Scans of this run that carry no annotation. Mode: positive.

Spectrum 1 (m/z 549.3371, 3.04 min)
<mz>87.043 89.058 90.062 131.069 133.084 134.087 175.094 177.110 178.115 219.119 221.136 265.162 309.189 327.201 353.216 459.282 503.305 547.332 549.339</mz>
<intensity>5 68 4 6 90 6 7 53 5 3 17 10 5 3 4 4 6 100 6</intensity>

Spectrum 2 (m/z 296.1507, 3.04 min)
<mz>89.057 129.051 130.046 152.994 161.062 166.088 179.009 191.047 195.011 207.054 215.049 228.883 229.099 233.064 234.057 237.058 253.038 272.127 278.090 282.097 294.140 296.147</mz>
<intensity>13 7 6 7 6 7 5 5 6 6 6 6 5 9 6 16 6 7 12 6 33 100</intensity>

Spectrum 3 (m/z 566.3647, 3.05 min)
<mz>89.058 133.084 177.110 221.136 547.332 548.336 549.338 564.359 566.363</mz>
<intensity>22 25 12 5 65 17 4 100 7</intensity>

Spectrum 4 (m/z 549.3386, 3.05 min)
<mz>87.042 89.058 131.069 133.084 134.087 175.094 177.110 178.115 219.122 221.136 265.163 283.177 309.188 327.198 353.216 397.243 459.275 503.306 547.332 549.338</mz>
<intensity>8 69 4 92 7 5 63 6 3 18 9 3 8 3 6 4 4 7 100 7</intensity>

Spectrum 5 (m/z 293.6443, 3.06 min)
<mz>89.059 145.014 145.142 161.064 163.025 181.034 183.073 189.043 196.081 205.041 205.070 207.054 218.095 225.060 227.109 233.068 240.105 249.118 251.079 252.084 271.129 277.094</mz>
<intensity>21 21 10 36 29 18 16 28 12 10 9 36 12 18 10 49 11 36 47 13 100 31</intensity>

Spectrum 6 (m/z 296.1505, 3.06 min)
<mz>120.045 141.005 143.032 180.918 185.070 207.054 207.089 222.090 227.971 231.921 251.086 259.125 272.130 274.919 277.097 279.801 281.068 292.070 293.145 294.153 296.153</mz>
<intensity>11 6 4 5 7 11 5 8 4 4 5 4 5 5 5 4 4 3 13 28 100</intensity>

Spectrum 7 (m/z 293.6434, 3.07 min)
<mz>89.057 117.036 145.017 161.060 174.071 183.076 189.040 195.173 196.086 207.051 218.097 225.042 229.966 233.067 237.051 240.115 249.117 250.120 251.078 263.945 271.135 277.095</mz>
<intensity>35 31 51 39 49 21 31 22 60 100 47 30 24 76 22 44 22 24 81 24 39 32</intensity>

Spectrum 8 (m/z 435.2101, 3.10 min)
<mz>135.048 146.070 153.036 157.009 176.034 184.072 187.110 195.160 216.101 291.125 315.152 325.150 328.828 340.091 377.108 382.820 396.786 409.148 421.311 429.212 433.196 435.216</mz>
<intensity>5 4 4 4 4 8 7 6 5 6 5 6 5 5 5 5 6 5 5 4 14 100</intensity>

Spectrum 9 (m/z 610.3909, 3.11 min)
<mz>87.042 89.058 133.083 177.110 221.135 591.358 592.361 608.385 610.393</mz>
<intensity>3 28 32 12 4 51 11 100 7</intensity>

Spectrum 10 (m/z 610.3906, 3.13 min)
<mz>89.058 133.084 177.110 221.136 591.358 592.361 608.385 610.388</mz>
<intensity>16 20 9 3 43 12 100 8</intensity>

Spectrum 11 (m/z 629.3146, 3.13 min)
<mz>197.044 204.974 215.041 225.012 230.125 315.152 367.125 408.017 421.163 460.047 480.838 520.136 528.775 536.207 568.741 569.296 584.485 615.333 625.760 627.320 627.734 629.314</mz>
<intensity>1 1 1 1 1 4 1 1 2 2 1 1 1 1 1 1 1 1 1 12 1 100</intensity>

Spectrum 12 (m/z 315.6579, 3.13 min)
<mz>89.058 144.075 161.064 163.027 166.089 174.070 183.075 188.102 189.041 207.051 218.098 227.104 233.069 234.069 240.110 251.081 271.128 277.095 293.143 296.688 307.175 315.657</mz>
<intensity>9 11 6 7 8 5 6 6 7 10 7 8 11 4 15 14 12 17 29 4 5 100</intensity>

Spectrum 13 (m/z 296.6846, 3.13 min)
<mz>80.053 89.058 101.858 102.067 111.071 115.071 124.079 125.084 131.066 133.083 134.087 146.094 155.095 164.105 168.107 177.111 203.968 221.135 222.130 239.147</mz>
<intensity>9 100 4 21 4 3 18 4 7 72 7 3 23 3 6 35 3 5 4 3</intensity>

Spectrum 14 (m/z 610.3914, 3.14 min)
<mz>89.058 133.084 177.109 221.137 591.358 592.362 608.385 610.393</mz>
<intensity>19 20 8 3 43 12 100 7</intensity>

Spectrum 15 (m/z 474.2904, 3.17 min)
<mz>87.043 89.059 114.058 131.067 133.082 177.110 178.101 179.012 219.126 256.868 261.045 291.146 311.825 317.110 326.031 374.193 382.946 430.240 435.199 457.263 458.273 474.286</mz>
<intensity>49 28 12 13 31 22 7 9 29 8 8 7 8 9 7 9 7 7 9 88 31 100</intensity>

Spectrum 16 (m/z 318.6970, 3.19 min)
<mz>80.053 89.058 90.061 102.066 111.074 124.079 133.084 146.090 155.098 168.107 177.110 199.126 221.137</mz>
<intensity>22 100 5 20 3 26 84 14 12 6 34 6 8</intensity>

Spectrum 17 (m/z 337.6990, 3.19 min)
<mz>89.058 133.082 134.091 144.073 161.065 166.090 177.110 188.102 196.082 207.050 210.114 218.097 232.131 233.069 240.108 251.077 277.093 284.140 293.144 315.154 321.121 329.186</mz>
<intensity>100 70 11 18 14 57 19 49 13 33 20 29 25 36 17 32 24 12 17 54 12 51</intensity>

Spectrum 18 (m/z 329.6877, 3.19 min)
<mz>89.058 90.063 122.062 125.078 132.986 133.084 134.087 144.036 144.076 166.089 167.093 168.049 177.109 188.101 189.106 195.117 197.105 210.116 261.138 307.132 307.169 309.180</mz>
<intensity>100 5 7 3 4 53 8 4 37 52 5 3 24 29 6 4 3 7 3 3 5 3</intensity>

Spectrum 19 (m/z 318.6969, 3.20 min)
<mz>80.053 87.042 89.058 90.061 102.066 107.068 111.071 124.078 133.084 134.087 142.090 146.092 155.097 164.102 168.105 177.111 178.114 199.123 221.137</mz>
<intensity>17 4 100 5 23 3 11 19 99 7 5 11 32 4 8 51 4 9 13</intensity>

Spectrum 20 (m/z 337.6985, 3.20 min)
<mz>89.058 133.085 144.074 145.016 163.022 166.087 174.069 188.097 189.045 196.083 218.097 221.137 227.101 233.071 240.110 251.078 277.096 315.157 315.656 321.115 329.184 329.688</mz>
<intensity>100 73 48 26 26 50 21 18 20 39 41 21 21 31 16 25 24 57 23 19 40 21</intensity>

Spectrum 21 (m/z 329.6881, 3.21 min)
<mz>87.043 89.058 90.060 133.085 144.051 144.075 147.105 161.004 166.088 167.076 168.052 175.094 177.111 181.057 188.101 193.059 210.115 221.138 232.128 287.146 288.148 329.689</mz>
<intensity>10 100 10 74 5 75 6 5 56 8 6 14 21 6 22 6 18 20 13 7 7 22</intensity>

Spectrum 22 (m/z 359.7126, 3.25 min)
<mz>89.058 133.083 144.076 145.015 163.026 166.089 177.110 188.100 196.081 210.116 221.139 232.128 240.110 251.079 254.145 265.158 307.167 329.188 337.171 340.712 351.199 351.705</mz>
<intensity>100 58 54 7 7 66 29 50 7 35 15 23 6 8 13 6 6 8 17 8 64 17</intensity>

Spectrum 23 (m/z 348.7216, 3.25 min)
<mz>80.053 87.041 89.058 102.066 107.067 124.075 131.070 133.084 144.074 146.092 155.099 166.087 175.093 177.111 188.103 199.099 199.125 221.135 243.148 340.207 347.170</mz>
<intensity>9 3 100 8 5 3 6 50 12 5 20 13 3 34 3 4 9 19 5 10 12</intensity>

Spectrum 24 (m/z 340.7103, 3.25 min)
<mz>80.053 87.043 89.058 102.066 107.069 124.079 133.084 134.087 146.092 155.097 164.104 168.105 177.110 199.124 221.138</mz>
<intensity>24 6 100 23 4 30 94 4 9 24 4 4 29 9 8</intensity>

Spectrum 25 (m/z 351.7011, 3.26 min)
<mz>89.058 91.063 131.067 133.083 134.088 144.076 151.095 166.087 175.094 177.109 179.124 188.102 210.116 217.101 221.138 232.128 269.118 283.176 297.909 313.176 338.998</mz>
<intensity>100 4 4 63 6 47 6 59 16 30 4 30 17 5 14 5 3 3 3 3 5</intensity>

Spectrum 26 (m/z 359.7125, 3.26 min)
<mz>87.042 89.058 133.083 144.076 163.029 166.089 177.110 188.101 189.104 196.087 199.122 210.115 221.138 232.128 254.142 321.116 337.169 337.670 340.202 340.715 351.199 351.701</mz>
<intensity>7 100 58 31 6 70 30 46 6 9 7 22 7 18 12 5 11 6 7 9 41 13</intensity>

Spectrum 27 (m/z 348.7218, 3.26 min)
<mz>80.053 89.058 102.064 133.085 134.085 144.073 155.097 166.088 168.109 175.094 177.111 188.098 199.124 210.115 221.138 222.139 265.151 309.192 340.207 340.705 347.180</mz>
<intensity>10 100 8 78 4 13 26 19 5 3 49 5 21 6 24 5 5 4 13 5 8</intensity>

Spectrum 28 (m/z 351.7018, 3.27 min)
<mz>87.041 89.058 90.063 103.039 133.084 134.084 144.077 166.088 175.096 177.112 188.102 189.041 210.111 221.136 243.152 250.081 267.895 319.809 328.152 331.164 347.187 347.681</mz>
<intensity>5 100 7 4 59 5 53 78 4 32 52 4 16 9 6 4 4 4 4 7 4 4</intensity>

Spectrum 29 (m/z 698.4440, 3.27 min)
<mz>87.042 89.058 133.084 177.110 679.409 680.416 696.437 698.450</mz>
<intensity>4 30 32 10 30 9 100 8</intensity>

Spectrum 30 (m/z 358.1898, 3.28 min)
<mz>87.042 89.039 89.058 103.038 113.991 124.082 133.084 144.073 155.098 166.088 173.077 177.109 178.121 187.052 188.108 195.090 221.135 232.128 235.120 265.157 340.212 351.197</mz>
<intensity>18 10 81 27 10 19 100 46 16 42 14 23 10 10 13 9 22 30 12 11 33 27</intensity>

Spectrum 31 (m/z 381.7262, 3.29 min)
<mz>89.058 102.066 133.082 144.076 155.092 166.089 177.109 188.102 200.137 208.135 210.116 221.131 232.124 233.072 251.082 254.138 262.121 359.189 362.728 363.229 373.214 373.722</mz>
<intensity>100 8 68 28 6 42 28 37 5 6 14 14 24 7 8 12 6 11 6 8 11 8</intensity>

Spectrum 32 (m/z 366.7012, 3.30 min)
<mz>103.038 121.084 126.088 131.064 133.086 144.077 151.069 210.112 229.056 235.116 245.068 249.110 273.126 279.133 303.201 314.665 325.034 328.121 336.688 339.951 342.366 365.158</mz>
<intensity>71 46 46 61 68 45 59 43 52 55 100 55 64 43 45 57 43 62 62 50 57 54</intensity>

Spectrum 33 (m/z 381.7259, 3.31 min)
<mz>87.043 89.058 124.078 133.083 144.076 155.098 166.088 177.110 178.113 188.101 189.041 210.115 221.137 232.128 254.140 265.163 329.184 351.197 362.221 362.722 373.212 373.713</mz>
<intensity>5 100 6 63 33 9 44 26 5 38 5 24 17 21 9 7 5 5 12 10 54 13</intensity>

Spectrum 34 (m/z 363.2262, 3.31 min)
<mz>80.053 87.041 89.058 90.061 102.066 107.069 124.079 131.069 133.085 134.089 146.092 155.097 168.104 175.096 177.110 178.114 199.125 221.137 239.150</mz>
<intensity>23 8 100 4 25 4 21 4 94 6 6 25 5 3 49 7 4 11 3</intensity>

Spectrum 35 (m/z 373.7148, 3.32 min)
<mz>89.057 90.059 111.041 111.072 133.085 144.074 155.097 166.087 166.210 177.109 178.115 188.100 199.123 210.114 217.102 221.132 223.143 232.127 283.183 290.256 338.738 363.243</mz>
<intensity>100 11 7 11 77 53 9 76 6 36 9 49 9 17 7 10 6 8 8 7 8 6</intensity>

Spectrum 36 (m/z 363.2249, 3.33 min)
<mz>80.053 89.058 90.059 102.066 111.069 124.079 133.084 142.091 146.092 155.097 168.108 171.194 177.111 194.076 199.118 221.129 222.141 243.149 279.088 283.177 340.214</mz>
<intensity>30 92 5 15 8 16 100 3 6 15 3 4 36 3 12 6 3 5 3 7 3</intensity>

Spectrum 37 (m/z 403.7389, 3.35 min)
<mz>87.041 89.058 133.084 144.076 155.098 166.089 177.109 188.101 199.124 210.116 221.136 232.126 233.072 254.141 276.154 298.171 373.212 384.231 384.743 395.227 395.730 396.227</mz>
<intensity>10 100 80 48 8 47 31 69 12 44 22 18 8 17 20 8 11 29 14 80 26 11</intensity>

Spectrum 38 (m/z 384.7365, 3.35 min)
<mz>80.055 89.058 90.062 102.066 107.063 124.079 133.084 146.090 151.096 155.097 177.111 178.118 199.125 221.138</mz>
<intensity>17 97 5 21 4 14 100 10 3 32 35 5 12 10</intensity>

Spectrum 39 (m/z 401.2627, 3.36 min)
<mz>89.058 133.084 144.074 155.097 166.088 177.111 188.101 199.126 218.099 221.134 232.129 243.153 254.137 265.162 277.096 381.193 384.231 384.740 385.229 395.225 399.206 399.710</mz>
<intensity>100 85 16 16 21 35 42 19 9 18 16 19 8 9 16 11 43 16 9 35 22 10</intensity>

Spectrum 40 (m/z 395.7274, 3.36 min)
<mz>80.053 87.043 89.058 90.062 91.072 102.066 103.039 133.084 134.084 144.075 155.098 165.945 166.089 177.110 188.101 210.113 221.131 232.129 239.145 254.141 265.164 384.739</mz>
<intensity>8 9 100 12 4 7 5 95 8 37 5 4 62 29 50 21 4 8 6 6 7 6</intensity>

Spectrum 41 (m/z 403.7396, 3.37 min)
<mz>80.054 89.058 133.085 144.076 166.089 177.109 188.101 207.050 210.115 221.137 232.129 243.148 254.141 283.169 373.215 384.234 384.748 385.237 392.748 393.256 395.225 395.722</mz>
<intensity>5 100 82 30 60 47 35 6 25 19 17 11 19 5 5 17 10 5 9 5 49 27</intensity>

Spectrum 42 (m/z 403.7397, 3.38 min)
<mz>89.058 102.066 103.036 133.083 134.085 144.075 166.088 173.080 177.109 188.099 207.053 210.115 221.140 232.127 265.163 276.156 277.092 384.235 384.738 395.226 395.729 396.226</mz>
<intensity>100 10 11 87 13 32 44 11 47 35 10 38 22 30 10 21 11 23 18 38 26 14</intensity>

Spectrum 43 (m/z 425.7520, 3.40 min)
<mz>89.058 133.084 134.089 144.075 155.102 163.026 166.088 177.109 188.099 199.124 210.114 221.138 232.127 243.149 254.142 265.162 276.150 384.229 406.244 407.251 417.240 417.742</mz>
<intensity>99 81 14 30 17 14 48 44 31 33 61 15 23 19 32 19 20 11 20 12 100 39</intensity>

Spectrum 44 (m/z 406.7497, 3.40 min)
<mz>80.053 87.042 89.058 90.062 102.066 111.070 117.086 124.078 132.073 133.084 134.088 142.089 146.091 155.098 165.110 175.096 177.109 199.122 219.117 221.135 265.165 404.210</mz>
<intensity>7 6 94 10 20 5 6 24 4 100 6 5 5 59 4 4 33 6 4 12 8 5</intensity>

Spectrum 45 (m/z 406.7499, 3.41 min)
<mz>80.053 87.043 89.058 90.060 102.065 124.079 133.084 146.091 155.097 164.081 168.103 175.094 177.110 178.111 199.124 221.137 265.168</mz>
<intensity>12 9 88 4 14 15 100 8 24 3 3 4 45 7 10 10 4</intensity>

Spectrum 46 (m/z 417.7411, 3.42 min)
<mz>89.058 103.037 107.067 133.084 134.086 135.093 144.076 153.086 166.090 177.110 188.104 199.123 210.115 219.132 232.124 242.105 254.141 265.161 283.177 327.198 393.208 407.254</mz>
<intensity>100 12 7 66 6 7 32 6 77 22 64 7 23 6 8 6 9 8 7 9 6 9</intensity>

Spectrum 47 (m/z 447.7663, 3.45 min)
<mz>89.058 133.084 134.087 144.075 166.088 177.110 188.102 199.129 210.113 221.138 232.132 243.154 251.078 254.140 265.164 309.200 393.211 417.232 428.264 436.781 439.251 439.755</mz>
<intensity>100 92 9 37 48 36 54 12 26 16 33 17 8 27 10 8 8 7 36 23 49 33</intensity>

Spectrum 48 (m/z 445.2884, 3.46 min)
<mz>87.044 89.058 133.085 144.079 166.088 177.109 188.100 199.122 210.114 221.134 232.124 243.149 254.144 265.163 276.155 298.164 428.256 428.770 437.280 439.251 443.232 443.742</mz>
<intensity>11 79 100 16 12 25 18 23 19 10 21 15 16 11 12 17 24 11 13 45 22 12</intensity>

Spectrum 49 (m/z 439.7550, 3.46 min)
<mz>87.040 89.058 90.059 133.084 134.087 144.075 155.099 166.089 168.108 175.094 177.109 188.099 210.115 219.122 221.137 222.141 232.127 243.148 254.137 265.170 276.155 437.226</mz>
<intensity>7 100 6 62 7 34 11 39 6 7 27 28 9 8 20 8 7 6 7 7 9 6</intensity>

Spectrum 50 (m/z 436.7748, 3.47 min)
<mz>89.058 102.064 124.077 131.069 133.084 134.083 144.072 146.092 155.096 166.089 177.111 188.099 199.122 221.139 232.129 243.151 265.166 287.179 309.188 428.254 428.767 435.220</mz>
<intensity>100 4 7 6 83 6 11 7 16 23 47 7 21 22 5 13 17 4 8 11 8 6</intensity>

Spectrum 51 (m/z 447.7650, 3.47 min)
<mz>80.054 89.058 133.084 134.089 144.078 155.094 166.089 177.108 178.113 188.099 199.127 210.113 221.141 232.131 254.142 309.190 395.175 428.261 439.254 439.756 440.264 441.183</mz>
<intensity>14 97 100 13 9 17 35 40 9 40 9 11 10 25 29 11 9 39 47 26 15 14</intensity>

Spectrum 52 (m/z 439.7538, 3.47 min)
<mz>80.052 89.058 102.066 124.078 133.085 144.072 166.085 167.089 175.093 177.108 188.101 199.125 210.114 219.122 221.142 239.150 251.143 254.142 276.166 408.203 428.777 437.242</mz>
<intensity>8 100 9 8 94 7 32 6 11 27 22 13 14 6 16 10 7 10 10 6 6 8</intensity>

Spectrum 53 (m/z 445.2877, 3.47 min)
<mz>80.057 89.058 102.065 103.036 133.085 155.093 166.089 177.111 188.100 191.090 199.123 210.113 221.140 232.129 254.141 265.166 415.174 437.279 439.255 442.708 443.216 443.251</mz>
<intensity>16 100 12 24 69 11 21 38 52 21 25 24 21 12 12 18 11 16 21 13 12 23</intensity>

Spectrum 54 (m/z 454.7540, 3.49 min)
<mz>87.039 89.057 90.063 103.036 133.083 135.087 144.081 173.079 177.110 188.099 195.051 210.115 221.135 254.145 270.114 271.060 276.148 409.109 433.510 435.232 446.248 453.165</mz>
<intensity>46 62 48 57 81 58 61 43 71 46 46 57 49 100 43 48 48 42 58 49 65 100</intensity>

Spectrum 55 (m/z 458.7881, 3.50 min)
<mz>87.043 89.058 124.078 133.084 144.078 146.091 155.096 166.087 175.094 177.111 188.100 199.121 210.113 221.137 243.149 265.162 327.196 397.243 450.280 450.776 451.277 457.234</mz>
<intensity>9 100 10 82 14 8 15 43 7 91 6 24 18 38 10 9 8 7 11 10 6 42</intensity>

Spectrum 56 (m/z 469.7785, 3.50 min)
<mz>89.058 90.059 102.064 131.068 133.084 144.076 146.093 166.088 177.110 178.114 188.102 210.114 221.133 232.127 254.142 265.170 276.141 450.270 458.789 461.269 461.771 462.270</mz>
<intensity>100 7 6 11 83 9 9 25 38 9 33 15 17 19 12 7 7 9 27 51 20 8</intensity>

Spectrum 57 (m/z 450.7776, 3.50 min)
<mz>80.052 89.058 90.061 102.066 120.955 124.079 131.065 133.085 134.082 155.099 175.094 177.110 199.123 208.127 221.133 222.139 237.076 243.154 254.052 265.160 395.233 415.260</mz>
<intensity>22 94 5 11 5 33 8 100 7 38 4 70 27 4 15 4 6 6 4 14 5 5</intensity>

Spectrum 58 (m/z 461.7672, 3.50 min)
<mz>80.053 87.044 89.057 107.069 133.085 134.086 144.075 155.097 166.089 177.110 179.111 188.100 189.105 199.124 210.113 219.119 221.141 232.129 243.147 265.164 375.202 459.269</mz>
<intensity>9 6 100 6 92 15 15 13 27 59 11 38 7 15 13 7 21 15 11 13 10 6</intensity>

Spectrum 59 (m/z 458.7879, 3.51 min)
<mz>87.043 89.058 124.078 133.085 144.076 155.098 166.088 177.110 188.101 199.098 199.124 210.115 221.136 232.125 243.148 265.161 276.152 283.174 309.190 375.122 450.282 457.233</mz>
<intensity>15 96 8 100 26 20 13 59 8 7 11 12 30 14 17 9 8 7 9 8 11 22</intensity>

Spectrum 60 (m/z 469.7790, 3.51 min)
<mz>89.057 90.061 117.090 133.084 144.076 155.097 166.087 177.110 188.102 199.125 210.116 219.122 221.136 232.111 276.161 284.133 450.274 458.793 459.288 461.261 461.767 469.781</mz>
<intensity>85 12 13 100 33 23 47 57 56 15 45 13 20 13 15 13 15 22 12 57 47 24</intensity>

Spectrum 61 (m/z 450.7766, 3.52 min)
<mz>80.053 87.045 89.057 102.065 103.037 124.081 131.069 133.084 134.087 155.099 168.102 177.111 178.114 199.123 219.120 221.140 243.152 265.166 309.180 433.204 443.781 449.246</mz>
<intensity>9 25 74 22 11 22 8 100 11 29 9 86 10 22 7 30 18 8 7 7 8 7</intensity>

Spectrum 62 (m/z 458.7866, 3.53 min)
<mz>80.054 89.059 103.036 124.078 131.070 133.085 134.087 146.089 155.096 166.086 177.109 178.113 199.125 221.135 222.145 239.154 243.147 254.143 310.186 439.514 450.280 457.236</mz>
<intensity>14 66 23 26 19 100 11 10 35 30 76 11 46 15 12 11 25 16 10 10 11 10</intensity>

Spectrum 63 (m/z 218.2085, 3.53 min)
<mz>88.074 106.082 154.931 173.087 177.005 190.957 197.071 198.189 200.199 207.052 209.067 218.210</mz>
<intensity>5 8 2 3 4 4 4 6 11 3 3 100</intensity>

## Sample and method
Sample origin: Homo sapiens
MS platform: maXis impact HD
Preparation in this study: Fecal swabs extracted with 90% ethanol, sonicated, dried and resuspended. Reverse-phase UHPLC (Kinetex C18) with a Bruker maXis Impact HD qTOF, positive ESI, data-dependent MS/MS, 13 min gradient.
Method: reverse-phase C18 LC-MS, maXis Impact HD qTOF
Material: stool (fecal swab)
Extract: 90% ethanol-water
Project: American Gut Phase 1 - Metabolomics
